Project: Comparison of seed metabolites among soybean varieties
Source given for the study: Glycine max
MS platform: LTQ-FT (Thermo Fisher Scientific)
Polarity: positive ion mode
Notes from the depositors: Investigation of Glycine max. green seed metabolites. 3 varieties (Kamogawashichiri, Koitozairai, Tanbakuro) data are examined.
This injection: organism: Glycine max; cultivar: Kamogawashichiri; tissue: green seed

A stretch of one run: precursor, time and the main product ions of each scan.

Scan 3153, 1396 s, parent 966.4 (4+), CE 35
peaks = [(895.3,15),(904.9,15),(919.8,58),(920.6,26),(929.8,19),(934.7,17),(941.4,66),(942.2,24),(943.6,19),(946.6,16),(951.1,54),(1154.2,40),(1183.1,20),(1184.1,13),(1193.5,21),(1197.1,15),(1201.2,22),(1202.2,14),(1206.3,16),(1207.1,37),(1208.0,14),(1210.4,16),(1216.0,100),(1216.9,95),(1239.8,14),(1249.5,24),(1254.8,28),(1255.8,74)]

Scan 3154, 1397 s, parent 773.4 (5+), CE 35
peaks = [(748.3,3),(753.2,3),(753.9,10),(755.3,2),(895.1,3),(905.2,6),(917.8,2),(923.5,2),(924.4,6),(927.2,2),(929.0,2),(930.0,33),(934.3,4),(935.0,4),(937.3,8),(938.2,8),(938.9,5),(941.5,71),(942.2,100)]

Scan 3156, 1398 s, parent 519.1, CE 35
peaks = [(271.2,100),(272.3,11),(433.2,4)]

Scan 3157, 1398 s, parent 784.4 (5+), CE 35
peaks = [(759.3,2),(764.6,3),(765.3,11),(905.4,3),(909.7,3),(912.4,5),(919.1,10),(920.1,3),(938.1,6),(939.0,4),(941.5,2),(943.8,16),(944.5,25),(948.9,7),(951.0,2),(951.6,3),(952.3,9),(953.1,5),(955.8,98),(956.5,100)]

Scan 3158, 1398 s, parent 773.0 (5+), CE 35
peaks = [(731.0,2),(738.5,3),(747.8,4),(753.6,11),(754.3,4),(756.5,2),(895.4,3),(904.9,6),(905.9,3),(917.2,5),(920.4,2),(922.5,2),(923.4,3),(924.1,3),(929.4,10),(930.0,26),(934.8,4),(935.6,2),(937.1,6),(938.3,8),(941.5,100),(942.3,62)]

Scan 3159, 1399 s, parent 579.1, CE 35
peaks = [(177.1,100),(185.1,7),(193.2,8),(201.3,7),(247.4,9),(271.3,16),(273.2,8),(297.3,8),(307.3,10),(318.1,8),(335.3,17),(350.1,8),(367.1,73),(368.4,32),(385.2,43),(410.9,14),(417.2,11),(442.4,7),(448.7,28),(494.2,7),(521.1,22),(539.4,8),(547.2,13),(548.2,36),(549.4,13),(550.9,22),(561.0,75),(562.3,10)]

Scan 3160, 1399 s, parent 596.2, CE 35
peaks = [(177.2,37),(367.1,19),(385.0,37),(402.7,2),(411.0,16),(519.1,3),(560.4,36),(561.1,100),(577.9,4),(578.6,16)]

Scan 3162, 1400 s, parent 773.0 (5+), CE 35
peaks = [(748.3,3),(753.6,8),(905.1,5),(923.9,5),(929.6,17),(930.4,7),(934.9,5),(936.8,2),(937.8,7),(941.3,20),(942.0,100)]

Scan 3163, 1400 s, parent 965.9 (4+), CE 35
peaks = [(895.3,23),(915.6,18),(919.8,64),(920.8,28),(926.1,17),(934.5,21),(941.4,69),(942.2,65),(944.2,16),(950.8,22),(1153.7,22),(1154.5,23),(1167.8,15),(1177.1,20),(1182.8,16),(1192.4,15),(1198.0,15),(1201.4,19),(1206.4,33),(1207.4,41),(1215.9,100),(1216.8,77),(1222.8,17),(1230.3,15),(1240.0,18),(1249.9,23),(1255.1,56),(1256.3,17)]

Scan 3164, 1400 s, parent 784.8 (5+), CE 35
peaks = [(742.5,3),(764.9,9),(765.6,4),(905.5,4),(912.8,3),(915.5,2),(919.0,5),(919.7,6),(930.8,4),(938.0,6),(939.0,4),(943.7,14),(944.5,20),(948.4,3),(949.3,6),(951.5,7),(952.5,11),(955.8,100),(956.5,83)]

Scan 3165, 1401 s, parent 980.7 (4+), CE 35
peaks = [(909.4,16),(922.6,14),(929.8,45),(930.9,15),(933.8,16),(934.4,85),(949.1,20),(951.9,24),(955.9,21),(961.8,18),(1145.6,14),(1153.8,22),(1202.3,18),(1206.5,26),(1207.4,37),(1210.1,14),(1210.9,16),(1211.7,20),(1216.0,100),(1216.9,61),(1217.8,22),(1225.1,34),(1248.6,15),(1264.7,28),(1268.2,14),(1269.1,16),(1274.2,81),(1275.3,28)]

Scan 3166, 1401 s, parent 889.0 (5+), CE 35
peaks = [(965.9,2),(966.5,100)]

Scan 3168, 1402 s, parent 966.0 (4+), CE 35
peaks = [(898.1,17),(905.5,34),(915.8,19),(919.9,100),(920.7,20),(922.1,19),(934.1,20),(936.6,18),(941.2,35),(941.8,58),(942.7,26),(944.0,21),(948.1,18),(950.8,59),(1154.2,44),(1155.2,16),(1183.7,20),(1201.3,18),(1202.0,17),(1206.4,33),(1207.1,31),(1215.8,53),(1216.6,100),(1234.2,17),(1239.3,29),(1250.2,30),(1254.6,50),(1255.5,76)]

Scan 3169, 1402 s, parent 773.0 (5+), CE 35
peaks = [(747.9,3),(753.6,7),(904.7,2),(905.3,3),(924.1,4),(929.8,20),(930.8,3),(934.2,3),(936.9,2),(938.0,3),(938.8,3),(941.0,3),(942.0,100)]

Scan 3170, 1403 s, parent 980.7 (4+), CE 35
peaks = [(912.2,12),(923.0,16),(927.2,17),(929.6,31),(933.9,55),(934.9,24),(944.3,12),(948.9,12),(951.2,29),(952.0,17),(956.0,31),(956.9,24),(1154.0,14),(1154.6,16),(1183.1,13),(1201.5,18),(1206.9,30),(1207.9,13),(1212.3,19),(1215.5,20),(1216.3,100),(1217.0,40),(1225.4,14),(1258.3,16),(1268.0,22),(1273.8,39),(1274.7,47),(1275.6,14)]

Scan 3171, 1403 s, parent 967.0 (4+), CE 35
peaks = [(912.8,31),(919.8,100),(920.6,40),(929.8,25),(934.6,29),(940.8,18),(941.8,90),(942.6,16),(943.9,17),(950.7,56),(951.3,24),(1153.9,18),(1174.4,18),(1183.1,33),(1193.3,17),(1200.9,29),(1202.0,16),(1205.9,30),(1206.9,41),(1209.8,16),(1215.8,67),(1216.6,95),(1239.2,19),(1248.9,17),(1249.9,21),(1254.8,58),(1255.4,57),(1256.1,35)]

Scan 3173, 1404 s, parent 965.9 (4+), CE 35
peaks = [(905.1,21),(912.6,15),(919.9,77),(920.7,41),(929.8,13),(934.5,27),(937.3,23),(938.1,19),(940.5,16),(941.4,39),(942.1,49),(943.0,16),(950.7,40),(951.4,20),(1153.6,16),(1154.5,20),(1179.0,15),(1182.9,31),(1183.7,15),(1194.1,19),(1206.1,18),(1207.3,36),(1215.9,100),(1216.8,50),(1238.9,13),(1249.2,32),(1254.9,41),(1255.7,35)]

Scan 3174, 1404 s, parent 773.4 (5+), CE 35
peaks = [(730.8,2),(753.7,13),(755.9,2),(904.5,2),(905.2,9),(912.8,2),(917.5,2),(923.9,8),(924.8,2),(929.3,7),(930.2,22),(934.9,7),(937.3,7),(938.1,6),(938.9,4),(941.4,51),(942.1,100)]

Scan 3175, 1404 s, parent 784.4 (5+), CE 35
peaks = [(759.4,3),(764.3,2),(765.2,15),(766.0,3),(905.4,2),(912.3,3),(919.2,10),(920.1,2),(931.2,3),(932.2,3),(936.9,2),(938.2,11),(939.7,4),(943.9,35),(944.8,7),(948.9,6),(949.7,3),(951.5,8),(952.3,6),(953.0,8),(955.8,100),(956.5,98),(1183.2,2)]

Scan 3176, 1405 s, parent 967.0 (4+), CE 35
peaks = [(892.9,12),(912.1,18),(913.3,15),(919.9,87),(921.2,13),(923.2,11),(934.4,20),(936.9,27),(937.9,20),(941.6,74),(942.5,13),(947.8,11),(950.9,69),(1154.0,39),(1155.3,12),(1183.3,27),(1200.4,10),(1202.0,19),(1206.5,31),(1207.3,22),(1216.1,100),(1216.8,45),(1235.1,10),(1246.3,10),(1248.9,17),(1249.9,11),(1254.7,36),(1255.6,69)]

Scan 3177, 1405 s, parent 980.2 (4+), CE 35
peaks = [(905.3,14),(923.7,13),(927.4,14),(929.6,28),(930.5,15),(933.9,52),(934.6,47),(936.5,15),(955.8,71),(957.0,14),(961.7,15),(1144.7,14),(1154.0,35),(1154.9,17),(1183.5,14),(1192.3,23),(1202.1,14),(1206.7,31),(1207.6,25),(1211.0,20),(1212.1,20),(1216.0,100),(1216.7,88),(1259.7,22),(1264.8,14),(1268.9,18),(1273.9,50),(1274.8,33)]

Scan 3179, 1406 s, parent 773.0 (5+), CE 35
peaks = [(753.4,6),(754.1,3),(904.8,3),(905.6,4),(924.0,4),(929.7,23),(930.7,4),(934.8,5),(938.1,6),(941.9,100)]

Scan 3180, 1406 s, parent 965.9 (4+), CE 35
peaks = [(904.3,24),(912.4,14),(919.7,55),(920.6,38),(934.2,19),(937.7,16),(941.3,30),(942.2,20),(944.0,13),(950.8,30),(1153.9,20),(1154.7,15),(1182.8,12),(1197.0,12),(1202.6,12),(1205.7,10),(1206.7,37),(1207.9,11),(1210.0,12),(1216.1,100),(1217.3,41),(1221.8,15),(1222.6,10),(1234.3,10),(1245.9,20),(1254.7,22),(1255.5,54),(1256.4,11)]

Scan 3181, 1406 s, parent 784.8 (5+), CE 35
peaks = [(742.1,3),(765.0,8),(919.6,4),(931.4,2),(938.2,3),(943.9,12),(944.7,10),(948.8,4),(952.1,7),(955.4,3),(956.2,100)]

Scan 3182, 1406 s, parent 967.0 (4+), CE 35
peaks = [(894.9,10),(904.3,11),(905.1,14),(919.8,56),(920.4,29),(935.2,22),(937.3,14),(938.3,12),(941.6,63),(950.7,23),(951.5,13),(1144.7,11),(1154.0,17),(1154.9,12),(1178.7,10),(1183.7,14),(1192.4,12),(1201.5,14),(1206.6,36),(1215.5,18),(1216.2,100),(1217.0,31),(1239.2,11),(1243.9,11),(1245.6,13),(1250.9,10),(1255.2,43),(1255.9,26)]

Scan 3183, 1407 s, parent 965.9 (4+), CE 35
peaks = [(894.4,24),(897.7,29),(904.3,26),(919.6,63),(920.2,65),(934.5,46),(937.1,33),(941.8,74),(950.9,31),(951.7,29),(1132.7,22),(1153.7,19),(1160.8,34),(1161.6,17),(1167.5,18),(1178.0,18),(1183.2,23),(1193.3,24),(1201.4,52),(1206.4,52),(1215.8,100),(1216.8,48),(1217.6,18),(1234.7,22),(1238.8,31),(1245.8,17),(1246.5,23),(1255.1,86)]

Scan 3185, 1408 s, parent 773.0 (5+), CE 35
peaks = [(753.6,7),(904.7,3),(905.4,4),(923.9,4),(927.0,2),(929.6,16),(930.5,5),(934.8,2),(937.5,6),(938.5,9),(941.1,9),(941.9,100)]

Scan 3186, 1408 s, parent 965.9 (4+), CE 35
peaks = [(895.5,31),(905.0,20),(912.4,21),(919.9,99),(920.9,30),(931.1,18),(934.6,23),(937.0,19),(938.1,18),(941.6,75),(951.2,31),(1153.7,19),(1154.5,35),(1178.4,21),(1182.9,17),(1201.1,20),(1206.5,32),(1207.1,30),(1210.0,19),(1210.8,21),(1216.0,100),(1216.8,100),(1234.6,22),(1239.1,17),(1248.9,21),(1250.9,18),(1254.7,40),(1255.6,72)]

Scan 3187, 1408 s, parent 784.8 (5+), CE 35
peaks = [(764.7,3),(765.3,6),(909.3,3),(919.4,4),(938.1,4),(943.6,5),(944.2,19),(949.0,2),(951.6,6),(952.7,6),(955.3,7),(956.2,100),(962.4,2)]

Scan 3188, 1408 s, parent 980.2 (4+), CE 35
peaks = [(909.4,22),(911.2,15),(912.1,16),(912.9,15),(927.0,25),(929.7,20),(934.3,59),(935.1,37),(949.1,21),(950.1,16),(951.3,35),(956.0,44),(956.8,21),(957.5,32),(1154.5,26),(1183.7,18),(1202.0,22),(1206.8,46),(1210.0,18),(1211.9,21),(1213.4,22),(1215.8,100),(1216.7,89),(1217.6,30),(1264.7,18),(1268.5,32),(1273.9,70),(1274.7,72)]

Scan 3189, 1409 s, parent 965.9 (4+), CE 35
peaks = [(895.3,20),(904.5,18),(912.9,19),(919.9,81),(920.8,30),(929.5,20),(930.3,27),(934.4,24),(936.9,34),(941.7,41),(942.5,28),(944.1,23),(951.0,50),(1108.6,15),(1153.8,17),(1154.5,18),(1170.4,21),(1183.3,20),(1192.6,20),(1193.6,17),(1202.2,25),(1206.5,34),(1207.2,16),(1215.9,100),(1216.7,84),(1217.7,22),(1255.1,62),(1255.9,35)]

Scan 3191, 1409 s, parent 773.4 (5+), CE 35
peaks = [(753.5,12),(754.6,3),(904.5,2),(905.4,4),(913.1,2),(924.2,4),(929.4,6),(930.0,24),(934.3,3),(935.0,6),(938.0,7),(938.8,4),(941.2,16),(941.9,100),(943.1,6)]

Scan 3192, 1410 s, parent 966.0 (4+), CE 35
peaks = [(904.3,16),(913.3,12),(919.7,38),(920.3,52),(935.1,13),(937.2,15),(941.1,23),(942.0,27),(942.6,13),(950.8,29),(951.5,12),(1132.2,14),(1154.3,24),(1183.7,12),(1184.5,11),(1193.1,27),(1205.8,18),(1206.9,44),(1208.0,11),(1215.9,100),(1216.9,46),(1222.4,14),(1234.4,12),(1238.8,11),(1249.4,12),(1254.7,40),(1255.6,32),(1256.5,11)]

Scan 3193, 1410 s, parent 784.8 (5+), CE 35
peaks = [(764.8,6),(765.5,7),(905.5,3),(909.5,3),(919.7,3),(938.2,5),(938.9,2),(943.7,12),(944.4,20),(948.5,3),(949.2,5),(951.6,6),(952.4,6),(956.0,100),(956.8,25)]

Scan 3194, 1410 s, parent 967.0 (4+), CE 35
peaks = [(891.1,12),(912.6,11),(915.4,12),(920.0,61),(920.7,17),(934.4,12),(940.8,12),(941.7,43),(950.3,11),(951.0,30),(1144.2,10),(1145.0,12),(1154.5,14),(1168.0,12),(1183.0,19),(1201.4,14),(1206.4,35),(1207.3,17),(1216.0,100),(1217.0,33),(1217.6,13),(1234.4,11),(1239.2,16),(1246.0,11),(1249.0,18),(1249.9,10),(1255.2,48),(1255.9,13)]

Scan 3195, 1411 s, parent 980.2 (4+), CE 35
peaks = [(926.9,20),(929.5,26),(934.2,89),(935.0,20),(949.3,16),(951.3,17),(955.9,100),(960.8,13),(961.7,12),(966.1,21),(1154.5,26),(1161.4,13),(1170.9,14),(1192.3,16),(1201.0,14),(1202.0,28),(1206.4,28),(1207.2,23),(1212.0,28),(1216.0,89),(1216.7,61),(1217.7,18),(1224.8,12),(1259.1,12),(1268.2,20),(1269.1,11),(1274.1,84),(1275.1,28)]

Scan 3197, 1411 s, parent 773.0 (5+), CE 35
peaks = [(748.1,2),(753.5,9),(904.9,4),(923.7,4),(929.5,13),(930.3,13),(934.9,3),(937.2,2),(938.1,9),(941.1,9),(941.9,100)]

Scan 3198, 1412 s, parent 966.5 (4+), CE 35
peaks = [(904.4,14),(912.9,19),(915.4,17),(919.8,40),(920.6,23),(934.6,17),(937.4,27),(941.6,100),(942.5,16),(950.8,21),(951.5,16),(1144.7,14),(1154.0,22),(1173.7,13),(1182.8,18),(1183.7,23),(1200.7,15),(1201.8,19),(1206.6,25),(1207.4,21),(1216.0,85),(1216.8,47),(1217.6,13),(1239.1,15),(1240.2,25),(1249.4,17),(1254.9,80),(1255.8,24)]

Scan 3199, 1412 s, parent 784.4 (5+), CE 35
peaks = [(755.7,2),(764.9,12),(905.5,3),(919.4,4),(937.6,3),(938.7,3),(943.8,16),(944.4,13),(945.2,2),(948.0,2),(949.1,3),(951.8,5),(952.7,6),(955.4,15),(956.2,100)]

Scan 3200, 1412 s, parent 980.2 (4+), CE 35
peaks = [(905.4,10),(911.8,12),(934.2,81),(937.0,11),(946.1,10),(949.0,12),(952.1,19),(955.6,24),(956.8,14),(957.7,11),(1154.6,13),(1173.0,11),(1190.6,10),(1202.7,16),(1207.0,33),(1210.0,15),(1212.3,19),(1215.7,58),(1216.5,71),(1217.3,12),(1218.8,10),(1224.9,16),(1248.7,10),(1254.4,13),(1265.1,16),(1269.6,11),(1274.1,100),(1275.0,29)]

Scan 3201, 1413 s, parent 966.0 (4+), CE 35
peaks = [(912.6,15),(919.9,69),(920.9,15),(931.4,15),(938.1,24),(940.9,15),(941.6,46),(950.8,32),(951.9,16),(1153.3,19),(1154.6,18),(1161.7,18),(1169.9,15),(1171.6,17),(1183.3,21),(1192.6,26),(1201.0,25),(1202.2,16),(1205.7,20),(1206.9,44),(1209.8,18),(1215.9,100),(1216.7,66),(1222.4,15),(1240.0,23),(1254.7,37),(1255.4,51),(1256.4,21)]

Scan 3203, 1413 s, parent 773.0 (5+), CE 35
peaks = [(753.7,9),(895.1,2),(905.7,2),(917.0,3),(924.0,5),(929.6,16),(930.4,8),(931.0,3),(934.8,5),(937.0,3),(937.9,3),(938.5,4),(941.2,14),(942.0,100)]

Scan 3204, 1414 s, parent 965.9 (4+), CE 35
peaks = [(905.1,31),(905.9,16),(912.2,15),(913.0,17),(919.9,98),(920.8,32),(929.9,19),(934.5,21),(935.1,16),(941.7,48),(944.1,18),(951.1,55),(1145.0,27),(1154.0,26),(1154.7,19),(1172.3,18),(1201.8,16),(1206.4,28),(1207.1,22),(1207.8,15),(1215.9,100),(1216.6,25),(1217.2,75),(1240.8,16),(1249.1,19),(1250.7,17),(1254.8,37),(1255.6,58)]

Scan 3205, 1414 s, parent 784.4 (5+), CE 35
peaks = [(765.1,9),(770.2,2),(905.7,3),(919.6,4),(938.5,3),(943.6,8),(944.3,20),(948.7,5),(949.5,3),(951.2,3),(952.2,7),(953.0,3),(955.6,31),(956.3,100)]

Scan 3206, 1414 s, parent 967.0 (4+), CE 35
peaks = [(895.7,12),(897.7,12),(904.7,15),(905.6,12),(912.7,15),(919.4,18),(920.0,52),(920.7,26),(930.2,13),(937.5,17),(941.4,48),(942.2,19),(950.9,47),(1153.7,16),(1154.4,25),(1161.1,14),(1182.9,17),(1183.9,14),(1193.1,19),(1200.6,13),(1201.9,19),(1206.7,30),(1207.4,17),(1215.9,100),(1216.8,55),(1217.5,34),(1254.9,49),(1255.7,41)]

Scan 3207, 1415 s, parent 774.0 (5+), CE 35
peaks = [(748.2,4),(753.2,2),(753.8,9),(754.6,2),(895.0,3),(904.9,9),(909.4,3),(924.0,6),(929.7,22),(930.3,15),(931.3,3),(934.4,7),(937.1,3),(938.0,9),(938.7,3),(941.6,100),(942.3,77)]

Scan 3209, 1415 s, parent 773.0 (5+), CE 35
peaks = [(730.4,3),(731.4,2),(747.8,5),(749.7,2),(753.8,17),(895.3,4),(898.6,2),(901.2,2),(904.8,4),(905.5,6),(912.4,3),(916.8,2),(917.4,3),(923.7,6),(929.8,36),(930.7,6),(934.4,7),(935.3,6),(937.3,9),(938.1,7),(939.0,4),(941.6,100),(942.2,91)]

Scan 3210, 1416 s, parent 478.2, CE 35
peaks = [(135.2,5),(149.0,2),(177.2,12),(195.1,100),(196.2,7),(213.0,13),(231.1,49),(232.2,3),(245.2,3),(249.0,77),(250.1,5),(263.1,5),(285.2,8),(303.1,16),(321.1,8),(363.1,4),(381.2,19),(389.1,4),(407.2,51),(408.3,9),(425.0,75),(426.2,8),(442.4,17),(443.1,74),(444.1,7)]

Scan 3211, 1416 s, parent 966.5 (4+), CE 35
peaks = [(894.7,15),(912.6,68),(915.2,17),(916.1,16),(919.7,60),(920.3,52),(935.6,17),(941.5,83),(942.5,30),(944.3,15),(946.8,15),(951.3,47),(1154.2,47),(1174.0,20),(1182.7,17),(1186.1,15),(1201.5,24),(1205.6,15),(1206.5,48),(1207.2,18),(1210.6,17),(1211.7,25),(1215.7,100),(1216.3,31),(1216.9,95),(1249.5,19),(1255.2,85),(1255.8,32)]

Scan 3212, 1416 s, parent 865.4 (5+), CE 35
peaks = [(773.5,2),(966.6,100)]

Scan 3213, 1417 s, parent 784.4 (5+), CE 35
peaks = [(759.7,3),(761.6,2),(764.8,11),(765.4,8),(770.0,2),(894.9,2),(905.4,3),(909.7,3),(912.4,4),(919.2,6),(920.1,2),(932.0,3),(936.9,2),(938.1,6),(938.9,4),(944.0,34),(948.1,2),(948.8,4),(949.5,3),(951.5,10),(952.7,7),(955.8,100),(956.5,80),(957.2,11)]
